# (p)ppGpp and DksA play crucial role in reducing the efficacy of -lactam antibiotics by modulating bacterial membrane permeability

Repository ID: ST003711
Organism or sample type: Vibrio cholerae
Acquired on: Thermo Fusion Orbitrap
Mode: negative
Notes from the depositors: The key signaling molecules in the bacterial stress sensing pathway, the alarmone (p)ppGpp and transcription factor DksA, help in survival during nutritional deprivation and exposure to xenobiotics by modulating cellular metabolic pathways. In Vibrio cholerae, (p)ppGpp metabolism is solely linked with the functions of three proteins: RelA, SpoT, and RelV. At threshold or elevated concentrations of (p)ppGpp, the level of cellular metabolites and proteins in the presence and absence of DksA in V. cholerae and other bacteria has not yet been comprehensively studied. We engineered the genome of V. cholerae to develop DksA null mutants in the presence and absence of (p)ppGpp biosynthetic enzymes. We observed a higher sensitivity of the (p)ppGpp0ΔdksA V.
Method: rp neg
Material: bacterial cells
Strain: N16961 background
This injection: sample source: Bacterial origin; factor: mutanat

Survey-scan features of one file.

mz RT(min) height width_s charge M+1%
213.8732 13.50 3.2e3 16 - -
430.9288 13.50 3.2e3 9 - -
365.8887 13.53 5.1e3 57 - -
349.9123 13.53 3.9e3 28 - -
343.8674 13.53 3.8e3 16 - -
125.0242 13.53 3.0e3 11 - -
74.0245 13.53 2.5e3 21 - -
404.0576 13.56 8.6e3 16 - -
366.9113 13.56 5.6e3 57 - -
338.9164 13.56 5.1e3 32 - -
296.8904 13.56 4.4e3 9 - -
215.0098 13.56 3.1e3 16 - -
318.9298 13.56 2.6e3 14 - -
139.0035 13.56 2.5e3 11 - -
134.0471 13.59 3.4e4 43 - -
196.9448 13.59 1.3e4 7 - -
599.8711 13.59 4.0e3 11 - -
617.2256 13.59 3.4e3 19 - -
85.0293 13.59 2.6e3 12 - -
416.8470 13.62 3.4e3 27 - -
243.9470 13.62 3.3e3 18 - -
182.8967 13.68 4.3e3 11 - -
459.8755 13.68 3.3e3 12 - -
444.8894 13.68 2.6e3 11 - -
90.9931 13.74 1.4e4 28 - -
488.8287 13.74 4.8e3 12 - -
282.8801 13.74 2.7e3 12 - -
320.8864 13.80 3.5e3 14 - -
291.8837 13.80 3.3e3 32 - -
190.9777 13.80 2.9e3 9 - -
143.1076 13.80 2.6e3 12 - -
146.0458 13.83 3.4e3 11 - -
140.0352 13.83 2.2e3 9 - -
